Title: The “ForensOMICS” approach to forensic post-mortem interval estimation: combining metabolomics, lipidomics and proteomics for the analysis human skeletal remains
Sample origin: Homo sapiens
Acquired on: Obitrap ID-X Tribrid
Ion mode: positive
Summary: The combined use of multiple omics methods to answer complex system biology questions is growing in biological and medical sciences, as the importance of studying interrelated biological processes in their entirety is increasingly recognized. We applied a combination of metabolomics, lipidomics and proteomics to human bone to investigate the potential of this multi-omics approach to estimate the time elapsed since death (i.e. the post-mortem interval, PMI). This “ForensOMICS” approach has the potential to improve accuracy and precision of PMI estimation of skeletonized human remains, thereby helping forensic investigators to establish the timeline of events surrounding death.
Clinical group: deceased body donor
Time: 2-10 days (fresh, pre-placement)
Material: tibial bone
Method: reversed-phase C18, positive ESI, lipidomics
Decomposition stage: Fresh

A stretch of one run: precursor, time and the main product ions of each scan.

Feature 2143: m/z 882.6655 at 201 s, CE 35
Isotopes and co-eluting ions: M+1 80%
mz  I(rel) [%]
91.054  60
95.085  68
109.101  86
121.101  50
133.086  100
133.101  54
135.117  57
177.112  50
227.128  98
277.216  64
283.295  61
306.974  62
339.290  55
507.369  90

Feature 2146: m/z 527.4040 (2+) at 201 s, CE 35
mz  I(rel) [%]
133.086  48
173.457  100
173.466  20
177.112  27
184.844  8
199.125  12
221.139  16
238.925  7
238.978  8
384.239  8
386.368  11
547.336  9
578.410  9
827.640  9

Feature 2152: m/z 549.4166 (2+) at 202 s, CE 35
mz  I(rel) [%]
133.086  82
173.460  100
177.112  34
199.126  18
221.139  22
221.640  13
239.441  8
255.475  8
406.250  16
466.669  8
558.134  9
652.419  8
679.410  13
852.325  9

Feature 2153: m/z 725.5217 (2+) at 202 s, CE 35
mz  I(rel) [%]
133.086  100
173.454  36
173.463  83
177.112  67
199.126  18
221.139  42
341.343  15
385.369  25
397.243  15
717.004  13
717.509  20
725.524  37
872.548  16
1169.867  15

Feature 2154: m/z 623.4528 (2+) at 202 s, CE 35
mz  I(rel) [%]
117.091  17
133.086  100
147.342  17
147.352  31
147.362  27
147.373  13
173.458  81
177.112  70
221.138  37
357.338  15
684.979  14
740.464  14
920.685  17
1096.800  14

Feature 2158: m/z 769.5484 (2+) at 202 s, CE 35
mz  I(rel) [%]
133.086  100
173.454  15
173.463  41
175.097  9
177.112  45
221.139  32
229.652  9
265.165  9
283.176  11
309.191  8
341.342  11
385.369  11
761.537  13
1212.881  10

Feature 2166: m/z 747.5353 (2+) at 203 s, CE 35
mz  I(rel) [%]
133.086  100
147.342  12
147.353  29
147.363  22
173.458  65
177.112  40
221.139  25
265.165  11
283.174  10
322.661  9
353.218  10
651.614  12
747.536  17
960.605  10

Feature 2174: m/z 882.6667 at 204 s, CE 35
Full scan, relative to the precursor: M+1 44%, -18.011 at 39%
mz  I(rel) [%]
95.086  100
119.086  59
133.086  50
133.101  61
177.112  55
179.970  54
227.128  80
275.201  81
297.695  51
316.075  62
505.395  58
543.444  53
599.507  61
761.614  60

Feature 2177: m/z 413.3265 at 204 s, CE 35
mz  I(rel) [%]
70.065  29
76.082  27
130.086  100
146.070  31
287.132  35
368.316  53
413.325  85

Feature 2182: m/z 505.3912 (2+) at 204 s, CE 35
mz  I(rel) [%]
117.091  9
133.086  100
173.460  61
177.112  47
199.126  14
221.138  30
362.223  28
362.725  15
503.309  13
547.334  18
591.359  13
635.386  9
652.410  9
679.410  8

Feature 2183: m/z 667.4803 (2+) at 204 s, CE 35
mz  I(rel) [%]
133.086  100
173.452  17
173.461  79
177.112  49
199.126  21
221.139  31
265.165  13
357.337  11
483.983  10
546.200  10
615.499  17
632.500  13
658.970  13
1097.802  14

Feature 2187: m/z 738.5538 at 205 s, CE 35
mz  I(rel) [%]
218.892  36
281.154  44
281.261  38
339.291  100
371.981  39
378.420  45
429.040  46
437.252  46
439.270  56
479.430  42
493.393  40
549.414  70
663.424  49
664.978  44

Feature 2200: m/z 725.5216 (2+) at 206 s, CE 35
mz  I(rel) [%]
133.086  35
173.453  24
173.462  100
177.113  17
221.139  13
243.152  12
268.394  12
352.193  10
500.115  11
506.991  11
751.923  11
808.486  11
1301.911  11
1441.586  12

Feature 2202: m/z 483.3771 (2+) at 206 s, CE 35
mz  I(rel) [%]
133.086  100
173.462  60
177.112  50
199.125  22
221.139  25
243.152  11
283.175  18
284.179  19
340.210  30
340.711  16
459.281  15
466.384  17
503.307  13
547.333  15

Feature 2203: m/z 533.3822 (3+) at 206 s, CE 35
mz  I(rel) [%]
133.086  3
147.340  1
147.350  2
147.359  3
147.369  1
173.454  2
173.463  5
195.099  3
215.784  1
249.253  1
533.382  100
558.759  1
824.251  1
861.142  1

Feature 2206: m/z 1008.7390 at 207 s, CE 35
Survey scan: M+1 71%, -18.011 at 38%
mz  I(rel) [%]
105.070  62
107.086  86
119.086  75
133.086  100
135.117  74
234.941  66
273.186  62
319.962  73
343.269  69
350.310  65
379.428  75
625.609  79
869.820  79
997.476  79

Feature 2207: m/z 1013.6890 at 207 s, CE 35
mz  I(rel) [%]
101.932  2
109.101  2
134.830  2
160.039  2
170.937  3
186.233  2
536.579  3
564.044  4
581.600  3
925.599  6
1013.691  100

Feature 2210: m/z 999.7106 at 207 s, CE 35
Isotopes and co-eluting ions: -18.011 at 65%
mz  I(rel) [%]
111.078  2
111.081  2
151.169  2
267.051  3
347.826  3
669.467  3
777.177  3
883.585  3
911.623  5
940.188  3
999.710  100

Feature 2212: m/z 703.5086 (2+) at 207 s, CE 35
mz  I(rel) [%]
133.086  97
173.453  20
173.463  100
177.112  40
199.125  11
221.139  33
243.152  11
265.165  14
341.343  16
386.374  13
613.548  11
694.996  13
723.438  11
1212.871  12

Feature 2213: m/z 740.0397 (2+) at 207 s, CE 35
mz  I(rel) [%]
133.086  31
163.575  15
173.118  14
173.455  100
173.465  84
218.011  14
219.499  14
227.128  48
284.393  14
339.290  19
441.250  27
705.497  50
1242.028  17
1434.001  18

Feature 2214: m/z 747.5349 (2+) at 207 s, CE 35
mz  I(rel) [%]
133.086  62
173.458  100
177.112  33
221.139  15
341.343  10
465.299  9
470.325  8
610.443  9
646.210  9
730.537  12
916.569  12
1052.334  9
1364.557  8
1449.022  11

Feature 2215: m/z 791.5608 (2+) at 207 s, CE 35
mz  I(rel) [%]
133.086  100
147.343  14
147.353  33
147.363  27
147.373  13
173.461  79
177.112  34
184.073  42
221.139  13
774.569  16
951.528  13
1240.016  13
1276.023  13
1491.957  14

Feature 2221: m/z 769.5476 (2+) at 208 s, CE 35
mz  I(rel) [%]
133.086  100
147.353  24
147.363  24
147.372  13
173.459  67
175.097  14
177.112  67
199.126  21
221.139  25
283.177  14
341.342  25
353.217  13
761.535  15
769.547  38

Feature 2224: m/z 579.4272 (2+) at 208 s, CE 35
mz  I(rel) [%]
133.086  70
148.922  10
173.458  100
177.113  28
199.126  13
221.139  15
276.504  11
308.989  11
313.309  14
370.366  10
574.804  11
598.034  11
609.132  11
933.324  11

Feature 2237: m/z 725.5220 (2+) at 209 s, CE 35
mz  I(rel) [%]
133.086  100
173.455  46
173.465  42
177.112  61
221.139  30
243.152  13
265.165  12
309.192  12
341.342  27
385.370  11
717.009  14
725.524  18
740.467  11
960.592  13

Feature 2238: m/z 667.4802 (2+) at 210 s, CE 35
mz  I(rel) [%]
133.086  100
147.354  22
147.364  13
173.455  25
173.465  22
177.112  51
199.125  17
221.139  25
265.165  11
313.310  17
357.336  14
615.501  18
632.497  23
1052.769  10

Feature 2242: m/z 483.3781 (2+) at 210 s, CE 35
mz  I(rel) [%]
133.086  100
134.089  10
173.460  33
177.112  57
199.125  9
221.139  21
283.176  24
284.179  16
340.210  18
340.712  10
459.281  12
466.383  29
503.308  14
547.333  12

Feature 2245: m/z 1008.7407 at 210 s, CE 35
mz  I(rel) [%]
106.118  27
109.101  31
133.086  100
177.112  52
313.391  45
406.224  38
426.951  43
471.413  35
495.411  50
992.718  77

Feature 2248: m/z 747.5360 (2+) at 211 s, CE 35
mz  I(rel) [%]
133.086  100
134.089  7
173.455  24
173.464  28
177.112  51
184.073  7
199.125  11
221.138  30
243.151  7
283.176  7
309.190  7
341.342  11
730.543  8
739.523  10

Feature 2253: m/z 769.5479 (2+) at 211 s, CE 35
mz  I(rel) [%]
133.086  100
173.456  97
173.465  40
177.112  64
207.638  18
221.139  46
265.165  20
304.047  17
341.343  21
761.040  19
769.542  23
1136.708  20
1169.871  22
1407.949  20

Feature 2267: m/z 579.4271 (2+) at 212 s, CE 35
mz  I(rel) [%]
133.086  100
173.454  52
173.464  83
177.112  53
193.469  12
195.833  12
199.125  12
221.138  31
229.874  14
243.151  13
245.623  12
313.311  15
357.084  12
696.441  25

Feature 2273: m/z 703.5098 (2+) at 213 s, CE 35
mz  I(rel) [%]
131.070  12
133.086  100
173.454  22
173.464  39
177.112  54
199.126  14
221.139  40
299.062  14
341.343  14
355.071  21
357.069  25
359.030  20
385.369  12
686.513  13

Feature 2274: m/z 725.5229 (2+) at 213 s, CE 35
mz  I(rel) [%]
133.086  100
147.359  20
173.457  34
177.112  58
221.138  31
229.652  17
341.342  15
353.219  16
385.370  13
717.510  19
725.524  24
872.542  12
1080.800  12
1125.826  14

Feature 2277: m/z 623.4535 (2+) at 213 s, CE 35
mz  I(rel) [%]
117.091  16
133.086  100
134.089  10
173.453  14
173.462  55
177.112  42
199.125  13
221.139  23
313.274  10
314.314  10
353.219  10
615.443  10
873.546  13
1010.753  9

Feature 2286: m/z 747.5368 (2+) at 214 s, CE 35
mz  I(rel) [%]
131.070  9
133.086  100
173.462  15
177.112  57
199.126  12
221.139  24
265.165  11
283.176  11
309.191  8
341.342  16
385.369  10
730.539  9
1212.880  9
1257.906  11

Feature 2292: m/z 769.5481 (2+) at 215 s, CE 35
mz  I(rel) [%]
133.086  100
147.346  10
147.355  20
173.458  42
177.112  44
199.125  14
221.139  33
341.343  15
353.218  15
385.369  16
769.541  15
899.533  10
1092.667  10
1257.915  10

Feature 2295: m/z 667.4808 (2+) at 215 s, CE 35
mz  I(rel) [%]
133.086  100
173.457  92
177.112  54
221.139  40
313.312  9
351.255  11
357.339  15
438.595  9
615.499  23
632.494  14
698.341  11
753.903  11
1097.791  16
1281.816  10

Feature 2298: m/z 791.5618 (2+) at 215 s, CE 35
mz  I(rel) [%]
133.086  80
173.453  19
173.462  100
177.112  39
184.073  66
199.125  10
221.139  32
309.191  10
329.088  9
341.342  14
482.833  13
689.638  9
774.573  10
791.571  34

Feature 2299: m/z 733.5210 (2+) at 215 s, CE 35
mz  I(rel) [%]
133.086  100
147.338  13
147.348  18
147.358  34
147.368  16
173.462  57
177.112  61
199.125  15
229.652  13
265.165  18
313.310  18
353.217  13
566.565  13
1096.786  14

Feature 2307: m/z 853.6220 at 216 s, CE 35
mz  I(rel) [%]
95.086  60
109.101  100
129.896  46
159.153  41
170.191  45
196.849  42
225.043  57
299.063  92
334.871  55
351.884  58
354.985  49
355.070  70
770.775  56
772.618  60

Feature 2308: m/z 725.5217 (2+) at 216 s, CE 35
mz  I(rel) [%]
133.086  100
134.089  14
173.454  42
173.464  51
177.104  11
177.112  56
199.126  13
221.139  28
341.343  12
385.370  10
663.484  11
691.512  11
1093.674  11
1146.060  10

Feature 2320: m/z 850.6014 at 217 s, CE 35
mz  I(rel) [%]
89.060  35
95.085  24
121.101  21
227.128  40
332.997  24
354.777  31
444.322  35
491.374  49
503.376  31
509.385  27
534.670  28
805.845  31
844.418  26
850.594  100

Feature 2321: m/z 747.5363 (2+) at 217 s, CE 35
mz  I(rel) [%]
133.086  100
173.456  44
173.465  21
177.112  34
221.139  20
229.652  9
265.165  9
341.342  10
342.345  10
353.218  9
385.369  12
730.539  10
739.024  11
1124.827  8

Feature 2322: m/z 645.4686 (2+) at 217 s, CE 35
mz  I(rel) [%]
117.091  15
131.070  12
133.086  93
134.089  19
173.460  100
177.112  45
178.116  9
199.125  11
221.138  21
283.175  10
313.310  10
336.220  11
520.659  9
829.527  9

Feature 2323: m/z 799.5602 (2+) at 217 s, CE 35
mz  I(rel) [%]
133.086  90
173.454  86
173.464  100
177.112  39
184.073  57
188.713  12
199.125  12
221.138  35
313.310  20
456.605  12
782.566  14
791.540  13
799.560  51
1348.414  12

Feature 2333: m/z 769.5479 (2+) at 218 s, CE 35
mz  I(rel) [%]
133.086  86
173.458  100
177.112  36
190.406  8
199.126  12
207.638  10
221.139  18
229.652  9
309.190  13
341.341  10
455.085  8
769.542  11
1136.705  9
1504.613  10

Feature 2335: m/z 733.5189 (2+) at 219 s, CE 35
mz  I(rel) [%]
133.086  99
134.089  18
173.455  100
173.465  53
177.112  42
198.289  12
221.138  26
305.373  12
313.309  14
330.718  13
622.014  13
676.242  15
779.315  13
1056.788  14

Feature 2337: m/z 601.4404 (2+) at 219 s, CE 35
mz  I(rel) [%]
117.091  22
133.086  100
147.336  19
147.346  17
147.356  50
147.366  29
173.456  74
173.465  35
177.112  46
199.127  17
221.139  18
275.927  16
620.358  16
746.537  16

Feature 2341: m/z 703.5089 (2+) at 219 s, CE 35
mz  I(rel) [%]
133.086  53
173.460  100
177.112  31
178.638  6
199.126  8
221.139  8
252.372  7
292.005  7
307.632  7
341.341  8
456.522  7
565.762  7
971.449  8
1303.828  8

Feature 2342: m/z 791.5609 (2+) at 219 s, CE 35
mz  I(rel) [%]
133.086  72
173.454  33
173.463  100
177.113  30
184.073  47
221.139  21
244.658  14
249.136  14
337.364  12
403.657  14
571.357  12
754.444  13
791.567  55
1409.249  15

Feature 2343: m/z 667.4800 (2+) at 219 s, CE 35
mz  I(rel) [%]
133.086  91
147.344  21
147.353  49
147.364  33
147.374  25
173.458  100
177.113  36
221.139  42
313.310  17
632.499  19
667.477  26
874.262  16
961.605  20
1248.687  20

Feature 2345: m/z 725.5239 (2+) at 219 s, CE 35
mz  I(rel) [%]
131.070  9
133.086  100
173.456  25
173.465  13
175.097  9
177.112  47
199.126  10
221.139  30
265.165  9
283.175  11
341.343  14
385.369  15
717.510  9
725.522  12

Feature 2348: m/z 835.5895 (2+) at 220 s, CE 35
mz  I(rel) [%]
147.353  27
147.362  39
173.462  88
177.112  100
221.138  42
227.128  48
277.217  34
279.233  31
505.352  42
523.364  78
613.482  25
631.494  69
783.577  54
801.588  61

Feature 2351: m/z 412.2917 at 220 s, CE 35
mz  I(rel) [%]
79.078  56
87.044  100
162.863  62
266.727  62
282.791  61

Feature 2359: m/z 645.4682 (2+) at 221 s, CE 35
mz  I(rel) [%]
117.091  11
133.086  100
134.089  9
173.455  34
173.465  33
177.112  46
178.115  9
199.125  8
221.138  18
243.151  14
283.175  8
313.310  11
335.219  8
1053.765  10

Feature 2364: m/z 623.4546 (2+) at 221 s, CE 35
mz  I(rel) [%]
117.091  13
133.086  100
134.089  10
173.453  15
173.462  56
177.112  54
199.126  12
221.139  22
313.310  10
606.479  10
724.446  13
829.519  9
921.687  8
1009.744  10

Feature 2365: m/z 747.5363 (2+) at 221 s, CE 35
mz  I(rel) [%]
133.086  100
134.089  19
173.456  91
173.465  41
177.112  51
184.073  34
221.138  20
222.142  14
309.192  13
731.542  13
740.023  19
749.038  16
749.533  73
1306.439  12

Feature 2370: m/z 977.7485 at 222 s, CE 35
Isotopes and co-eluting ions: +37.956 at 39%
mz  I(rel) [%]
104.081  45
117.870  42
121.101  95
126.138  43
257.887  66
274.153  78
275.202  86
277.216  68
293.210  96
294.216  77
510.579  73
622.687  76
647.483  100

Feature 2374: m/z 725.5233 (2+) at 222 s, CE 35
mz  I(rel) [%]
133.086  100
173.458  30
177.112  47
199.126  12
221.139  31
243.152  10
265.165  9
341.342  14
353.218  8
385.369  9
717.007  8
717.508  11
725.523  8
872.540  9

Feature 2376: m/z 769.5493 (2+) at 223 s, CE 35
mz  I(rel) [%]
133.086  100
173.457  25
175.097  9
177.112  56
199.125  14
221.139  25
243.152  9
265.165  9
283.175  8
341.343  15
385.370  10
761.537  13
769.542  21
1300.931  8

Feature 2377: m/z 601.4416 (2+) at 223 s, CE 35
mz  I(rel) [%]
117.091  14
133.086  100
134.089  13
147.353  14
147.362  10
173.462  30
177.112  43
221.139  31
265.165  9
283.174  8
357.338  10
472.790  9
593.425  9
1053.769  11

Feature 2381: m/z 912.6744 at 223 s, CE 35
mz  I(rel) [%]
95.085  85
109.101  99
130.055  74
131.086  65
151.112  99
185.926  75
193.075  73
232.805  83
311.354  91
369.771  91
514.924  84
525.407  98
585.044  92
669.476  100

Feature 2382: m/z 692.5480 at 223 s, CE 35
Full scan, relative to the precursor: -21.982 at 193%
mz  I(rel) [%]
89.060  77
133.086  52
184.073  100
195.063  46
308.807  44
315.326  38
345.272  40
347.709  43
350.056  45
424.112  45
571.402  40
574.679  41
629.476  70

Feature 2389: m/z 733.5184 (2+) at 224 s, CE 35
mz  I(rel) [%]
133.086  59
147.340  17
147.351  29
147.360  44
147.371  19
173.460  100
177.112  27
180.266  13
263.876  13
271.965  14
544.822  14
879.387  15
949.106  18
1281.354  15

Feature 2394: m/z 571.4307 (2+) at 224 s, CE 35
mz  I(rel) [%]
117.091  13
133.086  100
134.089  12
173.453  13
173.463  60
177.112  53
199.125  12
221.139  24
371.229  19
372.232  11
428.263  17
554.435  24
591.360  16
784.487  12

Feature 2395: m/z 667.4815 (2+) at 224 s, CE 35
mz  I(rel) [%]
124.081  9
133.086  100
147.353  13
147.363  11
173.458  40
177.112  42
199.125  10
221.139  25
309.190  10
313.311  16
339.289  10
587.468  12
614.485  14
632.496  15

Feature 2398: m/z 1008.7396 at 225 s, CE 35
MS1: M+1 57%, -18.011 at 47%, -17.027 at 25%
mz  I(rel) [%]
109.101  78
121.101  81
133.101  51
135.117  56
147.117  73
207.138  50
227.128  54
275.201  61
277.188  51
383.246  52
491.376  79
493.388  69
599.506  90
771.615  100

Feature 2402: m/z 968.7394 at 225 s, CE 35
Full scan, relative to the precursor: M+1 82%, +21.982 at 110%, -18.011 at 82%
mz  I(rel) [%]
107.086  32
109.101  50
121.101  38
125.096  32
133.086  48
133.101  32
151.112  29
275.201  49
313.274  33
345.778  31
467.373  36
587.468  42
696.919  32
968.740  100

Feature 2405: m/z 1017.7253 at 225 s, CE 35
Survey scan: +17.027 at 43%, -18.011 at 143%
mz  I(rel) [%]
113.079  2
338.969  2
351.216  2
353.230  3
613.367  2
671.490  2
673.504  3
687.484  3
735.471  4
929.637  8
983.711  2
988.827  2
999.711  4
1017.723  100

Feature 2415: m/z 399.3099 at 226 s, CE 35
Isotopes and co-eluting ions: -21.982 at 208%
mz  I(rel) [%]
101.060  2
111.044  2
271.266  2
285.002  2
309.219  2
327.152  2
399.309  100

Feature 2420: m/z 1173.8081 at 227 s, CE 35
mz  I(rel) [%]
111.886  1
118.038  1
122.075  1
124.930  1
144.142  1
148.846  1
343.738  1
712.737  1
793.198  1
827.077  1
1033.782  1
1173.807  100

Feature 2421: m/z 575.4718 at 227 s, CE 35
mz  I(rel) [%]
77.081  76
255.742  85
276.949  72
344.788  77
356.315  75
487.031  81
507.365  100

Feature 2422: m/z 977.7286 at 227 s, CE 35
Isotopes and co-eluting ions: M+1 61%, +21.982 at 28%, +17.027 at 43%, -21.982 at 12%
mz  I(rel) [%]
109.101  1
353.231  5
647.487  15
721.487  11
977.727  100

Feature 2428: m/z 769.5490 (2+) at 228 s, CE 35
mz  I(rel) [%]
131.071  9
133.086  100
173.458  92
177.112  50
179.115  9
221.139  24
341.343  16
769.547  12
872.541  13
1004.617  12
1005.623  12
1028.542  9
1169.848  11
1476.632  10

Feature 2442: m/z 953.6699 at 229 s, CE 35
mz  I(rel) [%]
95.085  1
105.963  2
105.966  2
133.086  2
177.113  2
215.829  1
284.098  1
325.225  1
413.902  1
456.417  1
593.115  1
661.596  1
699.443  2
953.675  100

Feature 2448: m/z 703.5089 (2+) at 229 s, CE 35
mz  I(rel) [%]
133.086  4
173.461  8
395.278  4
451.305  3
533.382  5
561.375  3
647.488  2
687.480  2
705.524  100

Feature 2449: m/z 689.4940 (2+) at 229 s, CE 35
mz  I(rel) [%]
184.074  2
353.231  4
409.258  3
575.393  2
691.512  100

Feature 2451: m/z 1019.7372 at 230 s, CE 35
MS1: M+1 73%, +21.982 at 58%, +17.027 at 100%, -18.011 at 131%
mz  I(rel) [%]
353.232  6
451.269  2
619.384  2
649.393  2
673.505  8
689.502  2
737.476  2
745.528  3
815.602  2
845.616  8
901.642  4
931.652  23
1001.726  4
1019.739  100

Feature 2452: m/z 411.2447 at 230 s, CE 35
mz  I(rel) [%]
64.929  48
100.916  47
132.076  41
329.178  100
347.188  50
400.934  44

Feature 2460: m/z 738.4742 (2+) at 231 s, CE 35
mz  I(rel) [%]
173.456  15
173.465  7
227.129  3
339.290  3
439.269  3
521.347  4
533.421  5
670.475  5
703.514  5
738.478  100
1437.961  11
1438.971  2
1453.955  13
1454.966  3

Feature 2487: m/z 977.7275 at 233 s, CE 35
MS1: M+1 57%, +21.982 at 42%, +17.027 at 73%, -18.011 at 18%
mz  I(rel) [%]
277.216  1
293.212  1
352.220  1
353.231  5
630.483  1
646.473  1
647.487  15
648.492  1
721.487  10
924.706  1
977.726  100

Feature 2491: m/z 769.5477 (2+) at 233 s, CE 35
mz  I(rel) [%]
133.086  100
147.345  19
147.355  44
147.364  25
173.453  23
173.462  91
177.112  58
199.628  18
221.139  25
341.342  19
353.220  17
507.089  17
943.058  17
958.647  18

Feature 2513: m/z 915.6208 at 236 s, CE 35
mz  I(rel) [%]
93.070  7
95.086  10
109.101  12
127.984  7
133.101  9
140.875  8
224.141  8
283.801  10
350.793  10
427.332  10
454.683  10
461.249  10
530.361  10
915.622  100

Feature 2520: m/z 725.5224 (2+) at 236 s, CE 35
mz  I(rel) [%]
133.086  100
147.352  11
147.362  16
173.462  35
177.112  58
221.139  35
229.652  9
309.191  11
341.343  18
385.369  17
717.508  13
725.522  12
916.566  10
960.599  9

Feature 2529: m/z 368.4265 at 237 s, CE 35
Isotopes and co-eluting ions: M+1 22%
mz  I(rel) [%]
71.085  1
95.085  1
147.117  1
368.426  100

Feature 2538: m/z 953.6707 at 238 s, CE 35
mz  I(rel) [%]
123.114  2
133.086  8
145.101  2
210.995  2
213.836  2
231.740  2
242.063  3
286.158  2
392.068  3
402.770  3
538.934  2
580.655  3
750.607  3
953.672  100

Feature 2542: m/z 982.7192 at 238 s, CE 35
mz  I(rel) [%]
103.890  29
107.086  37
109.101  51
133.086  100
161.077  36
179.987  35
260.068  40
589.484  60
630.999  49
754.475  47

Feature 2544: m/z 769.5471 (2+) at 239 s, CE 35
mz  I(rel) [%]
133.086  67
173.462  100
175.097  10
177.112  26
199.126  14
217.521  11
221.139  23
406.007  10
420.737  10
761.037  11
769.543  19
872.012  12
1036.783  12
1223.320  13

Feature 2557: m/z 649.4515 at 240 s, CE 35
mz  I(rel) [%]
82.112  3
87.909  3
89.060  7
90.873  3
105.956  5
131.086  4
133.086  7
136.982  3
412.105  4
519.339  3
633.299  3
649.450  100

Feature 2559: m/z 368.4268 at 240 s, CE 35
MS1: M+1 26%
mz  I(rel) [%]
71.085  1
368.426  100

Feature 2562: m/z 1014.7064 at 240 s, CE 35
mz  I(rel) [%]
125.096  5
170.865  5
211.117  5
310.305  5
330.689  6
341.037  6
375.212  7
467.373  6
477.155  6
615.502  7
632.796  7
854.052  6
857.716  6
1014.699  100
